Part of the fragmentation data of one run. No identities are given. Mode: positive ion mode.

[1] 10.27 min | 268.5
268.5 (1.000)
268.5 (0.202)
255.3 (0.371)
237.3 (0.198)
227.3 (0.582)
191.3 (0.137)
177.3 (0.248)
131.2 (0.157)
107.2 (0.131)
100.2 (0.212)

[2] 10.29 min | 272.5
272.5 (1.000)
223.4 (0.012)
209.3 (0.013)
181.3 (0.021)
173.5 (0.013)
104.2 (0.211)
85.2 (0.013)
71.2 (0.042)
58.1 (0.176)
57.1 (0.087)

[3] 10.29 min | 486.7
469.7 (0.384)
437.6 (0.407)
437.6 (1.000)
419.6 (0.452)
409.6 (0.370)
405.6 (0.563)
391.6 (0.346)
377.5 (0.456)
359.5 (0.363)
345.5 (0.356)

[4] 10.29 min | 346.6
346.6 (0.234)
297.5 (0.088)
266.4 (0.156)
265.4 (1.000)
247.4 (0.107)
237.4 (0.477)
219.4 (0.104)
209.4 (0.102)
201.3 (0.063)
111.2 (0.070)

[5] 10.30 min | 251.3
251.5 (0.406)
251.4 (0.619)
251.3 (0.980)
219.3 (0.968)
191.3 (1.000)
149.2 (0.391)
145.2 (0.364)
131.2 (0.497)
95.2 (0.375)
59.1 (0.688)

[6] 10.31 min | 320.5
243.4 (0.829)
239.4 (1.000)
225.3 (0.517)
211.3 (0.562)
207.3 (0.668)
203.3 (0.781)
179.3 (0.454)
161.3 (0.274)
133.2 (0.399)
125.2 (0.306)

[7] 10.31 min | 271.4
235.4 (1.000)
225.3 (0.511)
207.3 (0.964)
189.3 (0.536)
179.3 (0.724)
161.3 (0.706)
133.2 (0.906)
113.1 (0.526)
109.1 (0.526)
85.1 (0.327)

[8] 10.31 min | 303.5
243.4 (0.458)
239.4 (0.761)
225.3 (0.468)
211.3 (0.687)
207.3 (1.000)
203.3 (0.725)
179.3 (0.658)
161.3 (0.457)
133.2 (0.617)
125.2 (0.483)

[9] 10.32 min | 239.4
239.4 (0.989)
207.3 (0.397)
207.3 (0.922)
189.3 (0.273)
179.3 (1.000)
161.3 (0.354)
151.2 (0.271)
133.2 (0.303)
119.2 (0.247)
109.1 (0.543)

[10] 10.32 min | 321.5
272.4 (0.306)
244.4 (0.849)
240.4 (1.000)
226.3 (0.331)
212.3 (0.477)
208.3 (0.633)
204.3 (0.473)
203.3 (0.251)
180.3 (0.310)
162.3 (0.286)

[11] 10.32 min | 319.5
243.4 (0.777)
239.4 (1.000)
225.3 (0.379)
211.3 (0.489)
207.3 (0.578)
203.3 (0.485)
179.3 (0.411)
161.3 (0.300)
133.2 (0.328)
125.2 (0.295)

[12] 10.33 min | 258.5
226.4 (1.000)
181.3 (0.105)
180.4 (0.207)
173.3 (0.078)
163.3 (0.212)
121.2 (0.073)
107.2 (0.086)
95.2 (0.100)
83.2 (0.103)
81.2 (0.105)

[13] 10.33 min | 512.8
495.7 (0.457)
477.7 (0.475)
464.7 (0.383)
463.7 (1.000)
445.7 (0.415)
445.6 (0.558)
431.6 (0.460)
417.6 (0.397)
403.6 (0.430)
385.5 (0.391)

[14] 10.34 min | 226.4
226.4 (1.000)
180.4 (0.605)
163.3 (0.308)
121.2 (0.178)
107.2 (0.180)
95.2 (0.240)
83.2 (0.295)
81.2 (0.282)
69.1 (0.184)
55.1 (0.251)

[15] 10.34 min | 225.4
225.4 (0.383)
207.3 (0.103)
193.3 (0.114)
165.3 (0.202)
151.3 (1.000)
141.2 (0.121)
118.1 (0.181)
100.2 (0.115)
95.2 (0.123)
81.2 (0.099)

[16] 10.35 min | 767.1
767.2 (0.121)
767.1 (0.158)
750.2 (0.114)
699.9 (0.103)
539.8 (0.115)
429.6 (0.114)
185.3 (0.106)
173.5 (1.000)
168.2 (0.118)
161.3 (0.106)

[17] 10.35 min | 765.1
765.2 (0.126)
765.1 (0.151)
626.1 (0.113)
611.9 (0.124)
270.5 (0.227)
251.6 (0.104)
217.3 (0.108)
173.5 (1.000)
167.2 (0.117)
153.2 (0.105)

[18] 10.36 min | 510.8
493.7 (0.611)
493.7 (0.568)
479.7 (0.435)
475.7 (0.662)
461.7 (0.991)
461.6 (1.000)
443.6 (0.668)
429.6 (0.483)
429.6 (0.510)
401.6 (0.499)

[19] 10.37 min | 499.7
499.7 (1.000)
451.6 (0.132)
339.6 (0.098)
323.6 (0.230)
291.5 (0.181)
149.2 (0.169)
121.2 (0.132)
107.2 (0.102)
95.2 (0.176)
93.2 (0.102)

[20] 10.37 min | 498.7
449.6 (0.376)
339.6 (0.360)
323.6 (1.000)
291.5 (0.805)
217.3 (0.306)
213.4 (0.286)
149.2 (0.703)
121.2 (0.470)
107.2 (0.354)
95.2 (0.655)

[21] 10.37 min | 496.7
479.7 (0.712)
461.7 (0.553)
447.6 (1.000)
447.6 (0.537)
429.6 (0.603)
419.6 (0.388)
415.6 (0.446)
401.6 (0.519)
387.6 (0.450)
369.5 (0.394)

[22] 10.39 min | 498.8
467.6 (0.276)
339.6 (0.395)
323.6 (1.000)
291.5 (0.694)
149.2 (0.415)
131.2 (0.289)
121.2 (0.363)
107.2 (0.320)
95.2 (0.752)
81.2 (0.251)

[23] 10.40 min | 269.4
237.3 (0.497)
228.5 (0.332)
209.3 (0.228)
195.3 (1.000)
181.3 (0.363)
177.3 (0.178)
167.3 (0.383)
149.2 (0.264)
111.2 (0.191)
107.2 (0.299)

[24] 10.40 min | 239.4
239.4 (1.000)
207.3 (0.646)
179.3 (0.415)
163.3 (0.253)
161.3 (0.258)
123.2 (0.228)
109.2 (0.261)
95.2 (0.312)
81.2 (0.291)
57.1 (0.238)

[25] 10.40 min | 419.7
419.7 (0.066)
419.7 (0.192)
419.6 (0.161)
419.6 (0.068)
403.6 (0.058)
388.6 (0.057)
387.6 (0.078)
343.5 (0.058)
137.2 (1.000)
109.2 (0.062)

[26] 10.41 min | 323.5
309.5 (0.363)
295.4 (0.633)
291.4 (0.401)
277.4 (0.329)
249.4 (0.300)
231.4 (0.191)
207.3 (0.212)
153.2 (0.605)
127.2 (0.445)
109.2 (1.000)

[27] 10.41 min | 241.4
227.4 (0.573)
191.3 (0.641)
181.3 (0.896)
163.3 (0.676)
153.3 (0.727)
135.3 (0.320)
111.2 (0.281)
111.2 (1.000)
83.1 (0.421)
67.1 (0.242)

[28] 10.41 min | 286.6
286.6 (1.000)
255.4 (0.021)
237.4 (0.014)
118.2 (0.209)
100.2 (0.012)
81.2 (0.011)
71.2 (0.023)
58.1 (0.172)
57.1 (0.046)

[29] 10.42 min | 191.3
191.3 (1.000)
173.3 (0.319)
163.3 (0.795)
145.2 (0.463)
135.3 (0.224)
131.2 (0.403)
121.2 (0.233)
107.2 (0.236)
93.2 (0.305)
79.1 (0.200)

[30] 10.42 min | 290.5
241.4 (0.517)
227.4 (1.000)
209.3 (0.228)
191.3 (0.517)
181.3 (0.451)
163.3 (0.326)
153.3 (0.215)
135.3 (0.088)
111.2 (0.282)
109.2 (0.074)

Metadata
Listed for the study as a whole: Synechococcus, environmental samples
Mass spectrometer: Orbitrap ID-X
Study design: Interlaboratory comparison of LC-MS analysis of marine dissolved organic matter and algal extracts. Samples include algal extracts (A), a mixture (M), and dilutions/mixtures thereof, with blanks and QC mixes measured in triplicate in positive mode.
Sample: extract: PPL solid-phase extraction; method: Orbitrap ID-X, positive mode, MS2
Title: DOM Interlab-LCMS 2021 - lab13
